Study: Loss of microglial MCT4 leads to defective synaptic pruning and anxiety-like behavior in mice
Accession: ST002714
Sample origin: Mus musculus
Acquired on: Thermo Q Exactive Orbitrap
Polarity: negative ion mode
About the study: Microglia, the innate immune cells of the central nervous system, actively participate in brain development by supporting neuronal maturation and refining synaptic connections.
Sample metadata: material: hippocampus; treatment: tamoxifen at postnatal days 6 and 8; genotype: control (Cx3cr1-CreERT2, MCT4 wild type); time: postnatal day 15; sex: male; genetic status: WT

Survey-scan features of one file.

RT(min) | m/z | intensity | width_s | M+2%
0.81 | 534.883 | 5.7e4 | 2 | -
0.81 | 460.924 | 5.6e4 | 5 | -
0.81 | 226.936 | 5.1e4 | 3 | -
0.81 | 476.898 | 5.0e4 | 4 | -
0.81 | 602.871 | 4.7e4 | 2 | -
0.81 | 137.995 | 4.5e4 | 5 | -
0.81 | 376.927 | 4.2e4 | 2 | -
0.81 | 640.846 | 3.8e4 | 4 | -
0.81 | 506.889 | 3.8e4 | 2 | -
0.81 | 542.870 | 3.2e4 | 4 | -
0.81 | 229.059 | 3.1e4 | 7 | -
0.81 | 520.868 | 3.0e4 | 2 | -
0.81 | 242.950 | 2.9e4 | 3 | -
0.81 | 490.878 | 2.9e4 | 2 | -
0.81 | 572.881 | 2.8e4 | 2 | -
0.81 | 558.844 | 2.8e4 | 2 | -
0.81 | 394.935 | 2.8e4 | 4 | -
0.81 | 474.903 | 2.7e4 | 5 | -
0.81 | 572.860 | 2.6e4 | 3 | -
0.81 | 492.873 | 2.4e4 | 2 | -
0.81 | 326.911 | 2.4e4 | 3 | -
0.81 | 424.888 | 2.2e4 | 2 | -
0.81 | 700.847 | 2.2e4 | 2 | -
0.81 | 610.857 | 2.1e4 | 4 | -
0.81 | 558.903 | 2.1e4 | 3 | -
0.81 | 536.881 | 1.9e4 | 2 | -
0.81 | 492.912 | 1.7e4 | 3 | -
0.81 | 574.877 | 1.7e4 | 2 | -
0.81 | 642.805 | 1.6e4 | 2 | -
0.81 | 604.868 | 1.6e4 | 2 | -
0.81 | 458.930 | 1.5e4 | 4 | -
0.81 | 312.932 | 1.5e4 | 3 | -
0.81 | 462.922 | 1.4e4 | 4 | -
0.81 | 686.870 | 1.3e4 | 2 | -
0.81 | 534.903 | 1.3e4 | 3 | -
0.81 | 520.888 | 1.3e4 | 2 | -
0.81 | 544.886 | 1.2e4 | 3 | -
0.81 | 490.857 | 9.3e3 | 2 | -
0.82 | 378.921 | 1.1e5 | 5 | -
0.82 | 280.944 | 8.7e4 | 6 | -
0.82 | 310.934 | 8.4e4 | 3 | -
0.82 | 394.895 | 5.2e4 | 3 | -
0.82 | 294.924 | 4.8e4 | 3 | -
0.82 | 212.956 | 4.7e4 | 5 | -
0.82 | 392.901 | 4.7e4 | 3 | -
0.82 | 376.906 | 4.2e4 | 5 | -
0.82 | 446.909 | 3.2e4 | 5 | -
0.82 | 462.883 | 3.0e4 | 3 | -
0.82 | 444.893 | 2.9e4 | 5 | -
0.82 | 278.950 | 2.9e4 | 6 | -
0.82 | 656.820 | 2.7e4 | 3 | -
0.82 | 626.831 | 2.7e4 | 4 | -
0.82 | 408.875 | 2.4e4 | 3 | -
0.82 | 474.883 | 2.2e4 | 4 | -
0.82 | 380.919 | 2.2e4 | 3 | -
0.82 | 271.081 | 2.1e4 | 4 | -
0.82 | 528.854 | 2.0e4 | 3 | -
0.82 | 724.806 | 1.8e4 | 3 | -
0.82 | 296.958 | 1.7e4 | 4 | -
0.82 | 612.816 | 1.7e4 | 3 | -
0.82 | 160.967 | 1.6e4 | 5 | -
0.82 | 478.896 | 1.5e4 | 3 | -
0.82 | 280.927 | 1.2e4 | 6 | -
0.83 | 278.929 | 8.6e4 | 3 | -
0.83 | 131.081 | 7.0e4 | 10 | -
0.83 | 364.905 | 6.8e4 | 3 | -
0.83 | 296.918 | 6.8e4 | 3 | -
0.83 | 362.890 | 5.9e4 | 3 | -
0.83 | 100.998 | 5.9e4 | 3 | -
0.83 | 218.992 | 5.8e4 | 2 | -
0.83 | 233.008 | 5.0e4 | 2 | -
0.83 | 294.903 | 4.8e4 | 4 | -
0.83 | 217.034 | 4.3e4 | 2 | -
0.83 | 378.864 | 3.6e4 | 3 | -
0.83 | 196.946 | 3.6e4 | 4 | -
0.83 | 380.880 | 3.4e4 | 3 | -
0.83 | 198.941 | 3.3e4 | 4 | -
0.83 | 310.898 | 3.3e4 | 4 | -
0.83 | 460.867 | 3.3e4 | 3 | -
0.83 | 448.867 | 3.0e4 | 2 | -
0.83 | 544.828 | 2.7e4 | 3 | -
0.83 | 278.043 | 2.6e4 | 2 | -
0.83 | 446.851 | 2.6e4 | 2 | -
0.83 | 116.977 | 2.5e4 | 6 | -
0.83 | 256.947 | 2.3e4 | 4 | -
0.83 | 392.880 | 2.2e4 | 4 | -
0.83 | 241.091 | 2.1e4 | 7 | -
0.83 | 257.065 | 2.1e4 | 5 | -
0.83 | 282.942 | 2.0e4 | 3 | -
0.83 | 432.893 | 2.0e4 | 2 | -
0.83 | 264.028 | 1.9e4 | 2 | -
0.83 | 378.885 | 1.8e4 | 3 | -
0.83 | 430.877 | 1.8e4 | 2 | -
0.83 | 354.925 | 1.7e4 | 3 | -
0.83 | 314.905 | 1.4e4 | 4 | -
0.83 | 438.886 | 1.3e4 | 2 | -
0.83 | 362.911 | 1.1e4 | 2 | -
0.84 | 203.018 | 4.2e4 | 2 | -
0.84 | 266.929 | 4.2e4 | 4 | -
0.84 | 332.901 | 3.0e4 | 3 | -
0.84 | 136.027 | 2.8e4 | 3 | -
0.84 | 264.913 | 9.3e4 | 3 | -
0.84 | 280.887 | 6.8e4 | 3 | -
0.84 | 348.875 | 4.7e4 | 3 | -
0.84 | 172.986 | 4.4e4 | 3 | -
0.84 | 219.014 | 4.1e4 | 2 | -
0.84 | 289.067 | 3.8e4 | 4 | -
0.84 | 350.890 | 3.3e4 | 2 | -
0.84 | 282.903 | 3.0e4 | 3 | -
0.84 | 318.885 | 2.8e4 | 3 | -
0.84 | 364.848 | 2.3e4 | 3 | -
0.84 | 350.833 | 2.1e4 | 3 | -
0.84 | 314.980 | 2.0e4 | 6 | -
0.84 | 303.083 | 2.0e4 | 5 | -
0.84 | 212.920 | 1.7e4 | 4 | -
0.84 | 304.906 | 1.7e4 | 3 | -
0.84 | 280.908 | 1.6e4 | 3 | -
0.84 | 416.862 | 1.6e4 | 2 | -
0.84 | 366.864 | 1.5e4 | 3 | -
0.84 | 296.882 | 1.5e4 | 3 | -
0.84 | 282.886 | 1.4e4 | 3 | -
0.84 | 220.944 | 1.4e4 | 6 | -
0.84 | 218.022 | 1.4e4 | 3 | -
0.84 | 418.820 | 1.3e4 | 3 | -
0.84 | 211.060 | 1.3e4 | 4 | -
0.84 | 225.061 | 1.0e4 | 3 | -
0.84 | 341.039 | 8.1e3 | 4 | -
0.84 | 198.049 | 7.7e3 | 4 | -
0.85 | 250.897 | 1.1e5 | 4 | -
0.85 | 160.948 | 7.5e4 | 5 | -
0.85 | 266.872 | 7.2e4 | 3 | -
0.85 | 234.923 | 6.3e4 | 4 | -
0.85 | 222.902 | 6.0e4 | 4 | -
0.85 | 214.048 | 5.7e4 | 3 | -
0.85 | 192.957 | 5.2e4 | 5 | -
0.85 | 168.951 | 4.1e4 | 4 | -
0.85 | 228.064 | 3.9e4 | 3 | -
0.85 | 206.928 | 3.8e4 | 5 | -
0.85 | 334.859 | 3.8e4 | 3 | -
0.85 | 198.074 | 3.8e4 | 3 | -
0.85 | 182.909 | 3.7e4 | 4 | -
0.85 | 166.935 | 3.5e4 | 4 | -
0.85 | 238.876 | 3.4e4 | 4 | -
0.85 | 304.848 | 3.2e4 | 4 | -
0.85 | 306.864 | 3.2e4 | 3 | -
0.85 | 180.930 | 3.1e4 | 7 | -
0.85 | 252.913 | 3.0e4 | 3 | -
0.85 | 196.925 | 2.7e4 | 4 | -
0.85 | 142.997 | 2.7e4 | 5 | -
0.85 | 290.890 | 2.7e4 | 3 | -
0.85 | 236.918 | 2.6e4 | 4 | -
0.85 | 212.090 | 2.5e4 | 8 | -
0.85 | 184.925 | 2.5e4 | 4 | -
0.85 | 123.979 | 2.4e4 | 5 | -
0.85 | 180.951 | 2.3e4 | 5 | -
0.85 | 288.874 | 2.2e4 | 4 | -
0.85 | 152.977 | 2.1e4 | 6 | -
0.85 | 268.887 | 2.0e4 | 3 | -
0.85 | 268.870 | 1.9e4 | 4 | -
0.85 | 320.880 | 1.8e4 | 3 | -
0.85 | 102.961 | 1.7e4 | 6 | -
0.85 | 146.951 | 1.6e4 | 4 | -
0.85 | 270.003 | 1.5e4 | 8 | -
0.85 | 236.939 | 1.4e4 | 3 | -
0.85 | 320.822 | 1.4e4 | 3 | -
0.85 | 282.866 | 1.4e4 | 3 | -
0.85 | 336.874 | 1.3e4 | 2 | -
0.85 | 372.835 | 1.3e4 | 2 | -
0.85 | 300.964 | 1.3e4 | 6 | -
0.85 | 322.838 | 1.3e4 | 2 | -
0.85 | 374.851 | 1.2e4 | 2 | -
0.85 | 252.895 | 1.2e4 | 4 | -
0.85 | 286.874 | 1.1e4 | 3 | -
0.85 | 336.856 | 1.1e4 | 2 | -
0.85 | 267.963 | 1.1e4 | 5 | -
0.85 | 218.949 | 9.7e3 | 4 | -
0.85 | 388.867 | 9.6e3 | 2 | -
0.85 | 318.864 | 9.1e3 | 4 | -
0.85 | 327.023 | 8.9e3 | 3 | -
0.85 | 202.912 | 8.7e3 | 5 | -
0.85 | 302.890 | 8.0e3 | 4 | -
0.85 | 139.974 | 6.8e3 | 11 | -
0.85 | 272.969 | 6.3e3 | 5 | -
0.86 | 236.861 | 5.1e4 | 5 | -
0.86 | 238.859 | 1.0e4 | 5 | -
0.86 | 110.023 | 9.4e3 | 41 | -
0.86 | 251.989 | 8.6e3 | 6 | -
0.86 | 232.902 | 7.1e3 | 6 | -
0.86 | 152.044 | 6.7e3 | 6 | -
0.86 | 342.825 | 5.9e3 | 4 | -
0.87 | 200.923 | 1.9e4 | 7 | -
0.87 | 276.853 | 1.5e4 | 4 | -
0.87 | 182.930 | 1.4e4 | 7 | -
0.87 | 222.885 | 9.3e3 | 5 | -
0.87 | 255.987 | 8.3e3 | 9 | -
0.87 | 284.885 | 8.3e3 | 3 | -
0.87 | 237.988 | 8.1e3 | 10 | -
0.87 | 125.009 | 8.0e3 | 8 | -
0.87 | 168.017 | 7.7e3 | 6 | -
0.87 | 256.995 | 7.1e3 | 39 | -
0.87 | 145.013 | 7.1e3 | 11 | -
0.87 | 198.961 | 7.0e3 | 6 | -
0.87 | 256.863 | 5.1e3 | 3 | -
0.88 | 208.118 | 7.9e4 | 5 | -
0.88 | 162.967 | 5.8e4 | 52 | -
0.88 | 194.102 | 5.2e4 | 6 | -
0.88 | 178.933 | 2.3e4 | 10 | -
0.88 | 198.904 | 1.8e4 | 5 | -
0.88 | 216.897 | 1.7e4 | 5 | -
0.88 | 260.879 | 1.3e4 | 5 | -
0.88 | 138.940 | 1.0e4 | 6 | -
0.88 | 244.938 | 8.1e3 | 11 | -
0.88 | 320.842 | 7.8e3 | 3 | -
0.88 | 183.017 | 7.6e3 | 4 | -
0.88 | 244.905 | 7.2e3 | 5 | -
0.88 | 270.935 | 5.2e3 | 9 | -
0.89 | 178.941 | 6.3e4 | 8 | -
0.89 | 220.886 | 6.0e4 | 6 | -
0.89 | 133.013 | 4.7e4 | 13 | -
0.89 | 150.946 | 2.6e4 | 13 | -
0.89 | 184.001 | 2.2e4 | 8 | -
0.89 | 204.912 | 2.2e4 | 7 | -
0.89 | 168.027 | 2.2e4 | 28 | -
0.89 | 72.968 | 2.0e4 | 8 | -
0.89 | 259.022 | 1.6e4 | 24 | -
0.89 | 346.055 | 1.4e4 | 20 | -
0.89 | 230.913 | 1.4e4 | 7 | -
0.89 | 205.034 | 1.4e4 | 10 | -
0.89 | 188.902 | 1.3e4 | 5 | -
0.89 | 134.924 | 1.3e4 | 7 | -
0.89 | 115.002 | 1.2e4 | 20 | -
0.89 | 95.984 | 9.4e3 | 7 | -
0.89 | 118.956 | 9.3e3 | 8 | -
0.89 | 254.874 | 9.2e3 | 5 | -
0.89 | 200.911 | 9.1e3 | 14 | -
0.89 | 384.995 | 8.8e3 | 10 | -
0.89 | 190.954 | 8.7e3 | 5 | -
0.89 | 169.985 | 7.9e3 | 6 | -
0.89 | 174.917 | 7.6e3 | 8 | -
0.89 | 258.953 | 7.5e3 | 12 | -
0.89 | 242.922 | 7.4e3 | 13 | -
0.89 | 211.996 | 6.9e3 | 4 | -
0.89 | 208.985 | 6.7e3 | 8 | -
0.89 | 270.848 | 6.7e3 | 4 | -
0.89 | 175.043 | 6.6e3 | 24 | -
0.89 | 256.919 | 6.2e3 | 10 | -
0.89 | 119.975 | 5.9e3 | 18 | -
0.89 | 236.887 | 5.8e3 | 7 | -
0.89 | 146.064 | 5.5e3 | 6 | -
0.89 | 154.914 | 5.4e3 | 3 | -
0.89 | 114.055 | 5.3e3 | 3 | -
0.89 | 147.029 | 4.7e3 | 9 | -
0.89 | 154.883 | 4.3e3 | 5 | -
0.90 | 172.928 | 1.3e4 | 10 | -
0.90 | 130.050 | 1.2e4 | 34 | -
0.90 | 214.939 | 1.2e4 | 14 | -
0.90 | 153.066 | 7.5e3 | 5 | -
0.90 | 154.011 | 6.4e3 | 25 | -
0.90 | 162.959 | 7.0e3 | 40 | -
0.91 | 306.076 | 9.3e3 | 16 | -
0.91 | 131.045 | 6.6e3 | 40 | -
0.91 | 216.918 | 6.4e3 | 14 | -
0.91 | 282.915 | 4.7e3 | 6 | -
0.91 | 215.009 | 4.2e3 | 5 | -
0.92 | 117.018 | 7.4e3 | 46 | -
0.92 | 228.906 | 7.1e3 | 15 | -
0.93 | 262.925 | 3.8e3 | 6 | -
0.94 | 172.916 | 1.4e4 | 15 | -
0.94 | 110.984 | 4.1e3 | 4 | -
0.94 | 125.059 | 3.6e3 | 3 | -
0.95 | 210.913 | 1.1e4 | 13 | -
0.95 | 362.050 | 1.0e4 | 17 | -
0.95 | 369.021 | 6.2e3 | 20 | -
0.95 | 152.935 | 4.4e3 | 4 | -
0.96 | 79.029 | 7.3e3 | 40 | -
0.96 | 373.016 | 6.4e3 | 7 | -
0.96 | 182.988 | 3.8e3 | 7 | -
0.96 | 305.029 | 5.6e4 | 3 | -
0.96 | 289.055 | 5.0e4 | 3 | -
0.96 | 351.035 | 4.3e4 | 3 | -
0.96 | 365.050 | 3.6e4 | 3 | -
0.96 | 335.061 | 3.3e4 | 4 | -
0.96 | 268.070 | 1.7e4 | 3 | -
0.96 | 226.996 | 1.7e4 | 17 | -
0.96 | 535.153 | 1.5e4 | 2 | -
0.96 | 349.076 | 1.4e4 | 4 | -
0.96 | 351.055 | 1.3e4 | 3 | -
0.96 | 345.022 | 1.1e4 | 7 | -
0.96 | 323.030 | 1.0e4 | 4 | -
0.96 | 387.032 | 9.2e3 | 3 | -
0.96 | 411.047 | 8.6e3 | 2 | -
0.96 | 403.006 | 7.6e3 | 5 | -
0.96 | 351.025 | 6.0e3 | 2 | -
0.97 | 201.112 | 6.2e3 | 6 | -
0.97 | 228.993 | 5.4e3 | 6 | -
0.98 | 227.067 | 1.7e4 | 3 | -
0.98 | 229.011 | 8.0e3 | 17 | -
0.99 | 194.936 | 1.6e4 | 16 | -
0.99 | 290.944 | 1.2e4 | 12 | -
0.99 | 136.961 | 8.9e3 | 27 | -
0.99 | 214.927 | 6.5e3 | 14 | -
0.99 | 126.018 | 5.5e3 | 35 | -
0.99 | 93.945 | 4.6e3 | 5 | -
0.99 | 113.987 | 4.5e3 | 21 | -
0.99 | 216.991 | 4.3e3 | 4 | -
0.99 | 111.044 | 4.0e3 | 11 | -
1.00 | 96.959 | 8.4e4 | 42 | -
1.00 | 134.046 | 5.9e4 | 9 | -
1.00 | 100.984 | 4.5e4 | 47 | -
1.00 | 168.042 | 1.3e4 | 18 | -
1.00 | 147.048 | 1.2e4 | 26 | -
1.00 | 238.888 | 9.9e3 | 13 | -
1.00 | 178.962 | 7.9e3 | 40 | -
1.00 | 93.000 | 6.4e3 | 5 | -
1.00 | 135.055 | 6.2e3 | 23 | -
1.00 | 199.892 | 6.0e3 | 34 | -
1.00 | 137.045 | 4.5e3 | 21 | -
1.00 | 114.055 | 4.5e3 | 8 | -
1.00 | 168.988 | 4.2e3 | 3 | -
1.00 | 223.118 | 3.6e3 | 4 | -
1.01 | 342.087 | 7.7e3 | 7 | -
1.01 | 160.050 | 5.2e3 | 14 | -
1.01 | 189.003 | 4.4e3 | 2 | -
1.02 | 164.045 | 1.0e4 | 35 | -
1.02 | 154.974 | 6.7e3 | 37 | -
1.02 | 96.055 | 5.4e3 | 33 | -
1.02 | 67.029 | 5.1e3 | 43 | -
1.02 | 147.963 | 4.3e3 | 3 | -
1.02 | 120.019 | 1.1e4 | 28 | -
1.02 | 104.024 | 8.0e3 | 39 | -
1.02 | 111.055 | 7.4e3 | 53 | -
1.02 | 108.055 | 4.4e3 | 3 | -
1.02 | 196.935 | 4.1e3 | 5 | -
1.03 | 130.040 | 1.5e4 | 59 | -
1.03 | 383.114 | 1.1e4 | 3 | -
1.04 | 151.050 | 6.5e3 | 25 | -
1.04 | 318.966 | 5.1e3 | 14 | -
1.04 | 237.871 | 4.2e3 | 3 | -
1.05 | 125.034 | 3.6e4 | 42 | -
1.05 | 81.044 | 8.4e3 | 33 | -
1.05 | 229.998 | 8.3e3 | 20 | -
1.05 | 138.979 | 7.1e3 | 37 | -
1.05 | 145.051 | 6.6e3 | 37 | -
1.05 | 204.982 | 4.0e3 | 4 | -
1.06 | 91.029 | 6.9e4 | 56 | -
1.06 | 122.035 | 4.5e4 | 51 | -
1.06 | 148.050 | 2.1e4 | 31 | -
1.06 | 96.008 | 2.0e4 | 45 | -
1.06 | 156.000 | 1.3e4 | 42 | -
1.06 | 138.066 | 1.0e4 | 40 | -
1.06 | 107.035 | 9.8e3 | 31 | -
1.06 | 138.029 | 9.5e3 | 38 | -
1.06 | 119.024 | 9.3e3 | 40 | -
1.06 | 226.927 | 8.4e3 | 31 | -
1.06 | 121.050 | 6.4e3 | 23 | -
1.06 | 212.910 | 6.1e3 | 27 | -
1.06 | 137.890 | 6.0e3 | 18 | -
1.06 | 118.941 | 6.0e3 | 40 | -
1.06 | 156.004 | 5.3e3 | 47 | -
1.06 | 156.954 | 5.1e3 | 19 | -
1.06 | 161.045 | 4.6e3 | 19 | -
1.06 | 193.072 | 4.4e3 | 8 | -
1.06 | 164.963 | 4.0e3 | 4 | -
1.07 | 174.946 | 3.3e4 | 36 | -
1.07 | 108.019 | 3.2e4 | 54 | -
1.07 | 365.135 | 2.7e4 | 6 | -
1.07 | 158.892 | 1.5e4 | 43 | -
1.07 | 139.050 | 1.5e4 | 44 | -
1.07 | 150.066 | 1.4e4 | 32 | -
1.07 | 240.943 | 1.2e4 | 36 | -
1.07 | 254.959 | 1.0e4 | 24 | -
1.07 | 196.894 | 7.7e3 | 21 | -
1.07 | 149.046 | 7.3e3 | 23 | -
1.07 | 178.061 | 6.8e3 | 27 | -
1.07 | 230.904 | 6.4e3 | 33 | -
1.07 | 162.066 | 6.1e3 | 31 | -
1.07 | 226.948 | 6.0e3 | 45 | -
1.07 | 192.919 | 5.7e3 | 19 | -
1.07 | 165.931 | 4.8e3 | 11 | -
1.07 | 216.991 | 4.2e3 | 3 | -
1.07 | 184.949 | 4.1e3 | 9 | -
1.07 | 228.993 | 4.0e3 | 4 | -
1.08 | 76.968 | 4.2e4 | 48 | -
1.08 | 96.975 | 1.7e4 | 39 | -
1.08 | 156.920 | 9.9e3 | 44 | -
1.08 | 96.983 | 8.0e3 | 45 | -
1.08 | 118.950 | 8.0e3 | 33 | -
1.08 | 192.948 | 6.2e3 | 37 | -
1.08 | 190.930 | 4.7e3 | 3 | -
1.08 | 96.971 | 3.8e3 | 4 | -
1.08 | 94.039 | 3.5e3 | 5 | -
1.08 | 163.061 | 7.6e3 | 36 | -
1.08 | 171.005 | 6.9e3 | 31 | -
1.08 | 131.035 | 5.5e3 | 17 | -
1.08 | 178.984 | 5.0e3 | 21 | -
1.09 | 140.045 | 1.7e4 | 45 | -
1.09 | 196.022 | 4.5e3 | 9 | -
1.09 | 165.040 | 4.3e3 | 6 | -
1.09 | 187.071 | 3.9e3 | 5 | -
1.10 | 152.926 | 1.7e4 | 35 | -
